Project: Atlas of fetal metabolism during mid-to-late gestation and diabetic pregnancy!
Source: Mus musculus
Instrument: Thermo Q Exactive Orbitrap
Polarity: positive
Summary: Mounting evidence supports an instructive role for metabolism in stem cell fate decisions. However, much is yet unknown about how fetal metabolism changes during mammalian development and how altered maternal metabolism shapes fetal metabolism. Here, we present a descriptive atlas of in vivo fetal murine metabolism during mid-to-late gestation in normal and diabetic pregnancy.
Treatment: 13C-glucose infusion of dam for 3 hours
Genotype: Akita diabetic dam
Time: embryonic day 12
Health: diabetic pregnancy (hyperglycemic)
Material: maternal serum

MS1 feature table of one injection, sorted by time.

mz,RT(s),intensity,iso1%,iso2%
171.112,964,3.1e5,-,-
356.896,964,1.8e4,-,-
444.848,964,1.4e4,-,-
153.127,964,1.1e4,-,-
506.847,964,8.8e3,-,-
195.064,964,5.8e3,-,-
142.005,967,2.7e4,-,-
216.066,967,1.2e4,-,-
118.052,967,6.6e3,-,-
168.889,977,1.3e5,-,-
811.799,977,8.6e4,-,-
979.763,977,4.9e4,-,-
212.032,977,4.8e4,-,-
780.799,977,3.3e4,-,-
228.950,977,3.2e4,-,-
917.762,977,2.2e4,-,-
168.920,981,2.9e5,-,-
105.042,981,2.2e5,-,-
169.005,981,1.3e5,-,-
234.876,981,1.3e5,-,-
926.781,981,1.1e5,-,-
140.971,981,1.0e5,-,-
168.935,981,7.9e4,-,-
484.893,981,6.8e4,-,-
296.858,981,6.7e4,-,-
256.058,981,6.5e4,-,-
206.942,981,5.9e4,-,-
696.817,981,4.9e4,-,-
864.781,981,4.6e4,-,-
106.959,981,3.2e4,-,-
885.290,981,3.1e4,-,-
100.076,981,3.0e4,-,-
623.826,981,2.8e4,-,-
602.346,981,2.4e4,-,-
738.808,984,3.4e5,-,-
128.948,984,3.3e5,-,-
676.808,984,3.3e5,10,-
358.892,984,3.1e5,-,-
168.886,984,2.9e5,-,-
621.854,984,2.8e5,-,-
128.993,984,2.7e5,-,-
128.949,984,2.4e5,-,-
822.790,984,2.4e5,16,-
663.844,984,2.3e5,15,-
968.772,984,2.3e5,-,-
590.854,984,2.2e5,-,-
147.998,984,2.2e5,-,-
579.863,984,2.2e5,-,-
705.835,984,2.0e5,-,-
674.836,984,1.9e5,-,-
614.808,984,1.9e5,-,-
698.790,984,1.8e5,-,-
906.772,984,1.7e5,-,-
128.947,984,1.6e5,-,-
758.817,984,1.4e5,-,-
601.845,984,1.4e5,-,-
685.827,984,1.4e5,-,-
842.800,984,1.3e5,17,-
643.835,984,1.2e5,-,-
559.854,984,1.2e5,-,-
211.951,984,1.2e5,-,-
727.817,984,1.1e5,-,-
769.809,984,1.1e5,-,-
636.790,984,1.1e5,-,-
747.826,984,1.0e5,27,-
537.872,984,1.0e5,-,-
128.961,984,9.9e4,-,-
789.818,984,9.3e4,-,-
853.791,984,8.9e4,-,-
782.772,984,8.3e4,-,-
506.872,984,8.1e4,-,-
895.782,984,7.9e4,-,-
186.956,984,7.8e4,-,-
517.863,984,7.4e4,-,-
831.809,984,6.9e4,-,-
296.899,984,6.7e4,-,-
990.754,984,6.4e4,-,-
70.316,984,6.3e4,-,-
612.836,984,6.2e4,-,-
873.799,984,5.9e4,-,-
592.800,984,5.0e4,-,-
79.647,984,5.0e4,-,-
398.883,984,4.9e4,-,-
915.791,984,4.9e4,-,-
706.337,984,4.8e4,-,-
675.337,984,4.7e4,-,-
77.204,984,4.7e4,-,-
318.879,984,4.5e4,-,-
180.963,984,4.5e4,-,-
127.969,984,4.1e4,-,-
664.345,984,4.0e4,87,-
145.980,984,4.0e4,-,-
844.771,984,3.9e4,-,-
665.817,984,3.7e4,-,-
896.280,984,3.6e4,-,-
686.327,984,3.6e4,-,-
759.319,984,3.4e4,-,-
88.978,984,3.4e4,-,-
166.974,984,3.1e4,-,-
644.337,984,2.1e4,-,-
169.979,984,2.1e4,-,-
552.808,987,2.6e5,-,-
486.837,987,2.3e5,-,-
530.826,987,2.3e5,-,-
862.808,987,2.1e5,-,-
946.790,987,1.6e5,-,-
234.956,987,1.5e5,-,-
760.789,987,9.4e4,-,-
234.880,987,8.9e4,-,-
314.901,987,8.7e4,-,-
190.953,987,8.5e4,-,-
104.008,987,7.2e4,-,-
937.771,987,6.0e4,-,-
928.754,987,5.8e4,-,-
720.771,987,5.5e4,-,-
717.328,987,5.3e4,-,-
317.915,987,5.2e4,-,-
209.972,987,4.7e4,-,-
658.770,987,4.5e4,-,-
475.872,987,4.5e4,-,-
378.877,987,2.8e4,-,-
169.003,990,2.2e5,-,-
168.937,990,1.7e5,-,-
128.963,990,1.5e5,-,-
128.942,990,1.2e5,-,-
128.945,990,1.0e5,-,-
682.822,990,9.3e4,-,-
629.840,990,9.1e4,-,-
640.832,990,6.8e4,-,-
850.786,990,6.2e4,-,-
168.930,990,5.5e4,-,-
168.975,990,4.3e4,-,-
107.001,990,2.9e4,-,-
626.837,993,3.6e5,-,-
732.800,993,3.2e5,-,-
440.836,993,2.6e5,-,-
710.818,993,2.5e5,-,-
462.818,993,2.3e5,-,-
586.818,993,2.3e5,-,-
816.782,993,1.9e5,-,-
670.800,993,1.8e5,-,-
94.929,993,1.6e5,-,-
900.764,993,1.4e5,-,-
524.818,993,1.3e5,-,-
794.800,993,1.3e5,-,-
692.782,993,1.0e5,-,-
128.974,993,9.9e4,-,-
608.800,993,9.8e4,-,-
754.781,993,9.2e4,-,-
546.801,993,7.4e4,-,-
184.894,993,6.5e4,-,-
714.764,993,5.8e4,-,-
136.021,993,5.5e4,-,-
358.852,993,4.7e4,-,-
482.853,993,4.2e4,-,-
566.835,993,3.1e4,-,-
664.792,997,2.6e5,-,-
144.973,997,2.3e5,-,-
726.792,997,1.8e5,-,-
748.774,997,1.6e5,-,-
144.920,997,1.6e5,-,-
478.792,997,1.5e5,-,-
602.792,997,1.3e5,-,-
686.774,997,1.2e5,-,-
540.792,997,1.0e5,-,-
398.870,997,9.1e4,-,-
184.985,997,8.1e4,-,-
128.944,997,7.4e4,-,-
144.914,997,7.2e4,-,-
708.756,997,6.9e4,-,-
184.911,997,6.3e4,-,-
184.926,997,5.0e4,-,-
270.899,997,3.7e4,-,-
227.925,997,3.4e4,-,-
434.828,1000,3.0e5,-,-
642.810,1000,2.5e5,-,-
680.766,1000,2.4e5,-,-
412.821,1000,2.1e5,-,-
518.810,1000,2.0e5,-,-
224.912,1000,1.7e5,-,-
456.810,1000,1.6e5,-,-
764.747,1000,1.3e5,-,-
618.765,1000,1.1e5,-,-
702.748,1000,1.0e5,-,-
848.730,1000,8.3e4,-,-
556.766,1000,7.6e4,-,-
498.827,1000,6.5e4,-,-
292.907,1000,6.2e4,-,-
374.826,1000,6.2e4,-,-
826.747,1000,5.6e4,-,-
646.758,1000,4.5e4,-,-
740.703,1000,4.4e4,-,-
724.729,1000,4.0e4,-,-
562.776,1000,3.8e4,-,-
512.802,1003,3.4e5,-,-
388.802,1003,3.1e5,-,-
144.908,1003,3.0e5,-,-
284.875,1003,2.9e5,-,-
144.880,1003,2.9e5,-,-
450.802,1003,2.2e5,-,-
160.877,1003,2.1e5,-,-
658.784,1003,2.0e5,-,-
144.922,1003,1.9e5,-,-
534.784,1003,1.8e5,-,-
144.921,1003,1.6e5,-,-
780.722,1003,1.4e5,-,-
428.795,1003,1.3e5,-,-
742.766,1003,1.3e5,-,-
758.740,1003,1.2e5,-,-
472.784,1003,1.1e5,-,-
494.766,1003,1.0e5,-,-
718.722,1003,9.1e4,-,-
144.916,1003,8.7e4,-,-
510.740,1003,8.7e4,-,-
864.703,1003,8.3e4,-,-
880.677,1003,8.1e4,-,-
144.939,1003,7.7e4,-,-
160.886,1003,7.6e4,-,-
184.852,1003,7.4e4,-,-
390.800,1003,7.1e4,-,-
514.800,1003,6.9e4,-,-
200.818,1003,6.8e4,-,-
476.844,1003,6.3e4,-,-
200.861,1003,6.3e4,-,-
200.924,1003,5.5e4,-,-
286.873,1003,5.4e4,-,-
160.929,1003,4.7e4,-,-
802.703,1003,4.7e4,-,-
660.783,1003,4.6e4,-,-
682.764,1003,4.4e4,-,-
184.987,1003,3.9e4,-,-
578.750,1003,3.4e4,-,-
643.757,1003,3.1e4,-,-
204.889,1003,3.1e4,-,-
430.792,1003,2.5e4,-,-
612.758,1006,3.3e5,14,30
80.954,1006,3.1e5,-,-
528.776,1006,2.7e5,-,-
79.990,1006,2.4e5,-,-
160.924,1006,2.2e5,-,-
160.847,1006,2.0e5,-,-
696.740,1006,1.9e5,-,-
466.776,1006,1.9e5,-,-
674.758,1006,1.8e5,-,-
712.714,1006,1.7e5,19,43
324.828,1006,1.7e5,-,-
160.893,1006,1.6e5,-,-
160.908,1006,1.4e5,-,-
550.758,1006,1.3e5,-,-
164.897,1006,1.3e5,-,-
796.696,1006,1.1e5,-,-
408.836,1006,1.1e5,-,-
488.758,1006,9.7e4,-,-
734.696,1006,9.2e4,-,-
144.919,1006,9.0e4,-,-
774.713,1006,8.9e4,-,-
444.769,1006,8.6e4,-,-
492.818,1006,8.5e4,-,-
634.740,1006,8.5e4,-,-
124.943,1006,8.2e4,-,-
160.915,1006,7.9e4,-,-
300.849,1006,7.1e4,-,-
176.848,1006,6.7e4,-,-
452.800,1006,6.3e4,-,-
546.748,1006,6.1e4,-,-
698.739,1006,6.0e4,-,-
144.903,1006,5.8e4,-,-
504.732,1006,5.6e4,-,-
676.757,1006,5.3e4,-,-
896.651,1006,5.2e4,-,-
526.713,1006,4.9e4,-,-
94.905,1006,4.6e4,-,-
818.677,1006,4.4e4,-,-
460.742,1006,4.2e4,-,-
572.739,1006,4.2e4,-,-
756.676,1006,3.9e4,-,-
588.714,1006,3.8e4,-,-
552.756,1006,3.6e4,-,-
160.912,1006,3.6e4,-,-
980.631,1006,3.3e4,-,-
760.738,1006,3.3e4,-,-
81.988,1006,2.8e4,-,-
162.844,1006,2.8e4,-,-
264.853,1006,2.8e4,-,-
224.899,1006,2.6e4,-,-
594.775,1006,2.6e4,-,-
422.812,1010,3.5e5,-,-
506.794,1010,3.4e5,-,-
628.732,1010,2.6e5,16,41
460.768,1010,2.5e5,-,-
238.875,1010,2.3e5,-,-
362.810,1010,2.0e5,-,-
522.768,1010,1.9e5,-,-
278.828,1010,1.8e5,-,-
404.776,1010,1.7e5,-,-
446.792,1010,1.6e5,-,-
622.724,1010,1.6e5,-,-
544.750,1010,1.6e5,-,-
690.732,1010,1.6e5,-,-
608.748,1010,1.5e5,22,-
222.901,1010,1.5e5,-,-
384.792,1010,1.5e5,-,-
438.786,1010,1.3e5,-,-
354.778,1010,1.3e5,-,-
144.905,1010,1.3e5,-,-
340.828,1010,1.1e5,-,-
508.792,1010,1.1e5,-,-
728.688,1010,1.0e5,-,-
482.750,1010,8.7e4,-,-
424.810,1010,8.6e4,-,-
650.714,1010,7.6e4,-,-
812.670,1010,7.5e4,-,-
566.731,1010,7.2e4,-,-
316.784,1010,6.8e4,-,-
530.774,1010,6.7e4,-,-
790.688,1010,6.7e4,-,-
420.750,1010,6.3e4,-,-
730.686,1010,6.1e4,-,-
94.940,1010,6.0e4,-,-
692.730,1010,5.7e4,55,38
646.704,1010,5.7e4,-,-
78.964,1010,5.6e4,-,-
750.670,1010,5.2e4,-,-
560.724,1010,5.0e4,-,-
286.834,1010,4.8e4,-,-
666.687,1010,4.8e4,-,-
834.650,1010,4.4e4,-,-
708.703,1010,4.4e4,-,-
912.625,1010,4.3e4,-,-
78.975,1010,4.1e4,-,-
744.661,1010,3.8e4,-,-
814.667,1010,3.7e4,-,-
162.922,1010,3.5e4,-,-
651.744,1010,3.4e4,-,-
568.730,1010,3.2e4,-,-
98.926,1010,3.1e4,-,-
176.865,1010,3.0e4,-,-
806.660,1010,2.8e4,-,-
752.667,1010,2.7e4,-,-
226.910,1010,2.4e4,-,-
520.705,1010,2.4e4,-,-
659.731,1010,2.3e4,-,-
164.903,1010,2.3e4,-,-
670.723,1010,2.0e4,-,-
232.841,1013,3.3e5,-,-
144.946,1013,2.3e5,-,-
160.954,1013,2.0e5,-,-
376.786,1013,1.9e5,-,-
314.786,1013,1.8e5,-,-
140.917,1013,1.7e5,-,-
160.894,1013,1.6e5,-,-
398.768,1013,1.5e5,-,-
144.909,1013,1.4e5,-,-
180.871,1013,1.3e5,-,-
644.706,1013,1.2e5,-,-
340.802,1013,9.3e4,-,-
462.766,1013,9.0e4,-,-
234.839,1013,8.4e4,-,-
706.705,1013,8.2e4,-,-
524.766,1013,7.5e4,-,-
624.722,1013,6.6e4,-,-
378.784,1013,6.1e4,-,-
400.766,1013,6.1e4,-,-
243.980,1013,5.8e4,-,-
240.873,1013,5.7e4,-,-
476.742,1013,5.1e4,-,-
302.808,1013,4.7e4,-,-
828.643,1013,4.1e4,-,-
200.967,1013,4.1e4,-,-
220.863,1013,3.9e4,-,-
538.742,1013,3.8e4,-,-
582.705,1013,3.8e4,-,-
200.864,1013,3.8e4,-,-
660.678,1013,3.6e4,-,-
356.776,1013,3.5e4,-,-
78.949,1013,3.5e4,-,-
440.784,1013,3.3e4,-,-
638.696,1013,2.9e4,-,-
766.642,1013,2.7e4,-,-
746.659,1013,2.7e4,-,-
162.877,1013,2.6e4,-,-
914.622,1013,2.3e4,-,-
702.721,1013,2.2e4,-,-
490.756,1013,2.1e4,-,-
167.945,1013,2.1e4,-,-
160.922,1016,2.5e5,-,-
240.885,1016,8.0e4,-,-
152.972,1016,7.2e4,-,-
89.069,1016,5.9e4,-,-
160.874,1016,5.0e4,-,-
176.883,1016,5.0e4,-,-
198.922,1016,3.2e4,-,-
192.964,1016,2.2e4,-,-
112.980,1020,1.7e5,-,-
252.048,1020,5.7e4,-,-
251.053,1020,5.2e4,-,-
130.951,1020,2.8e4,-,-
143.926,1020,2.8e4,-,-
127.952,1020,2.6e4,-,-
183.919,1020,2.5e4,-,-
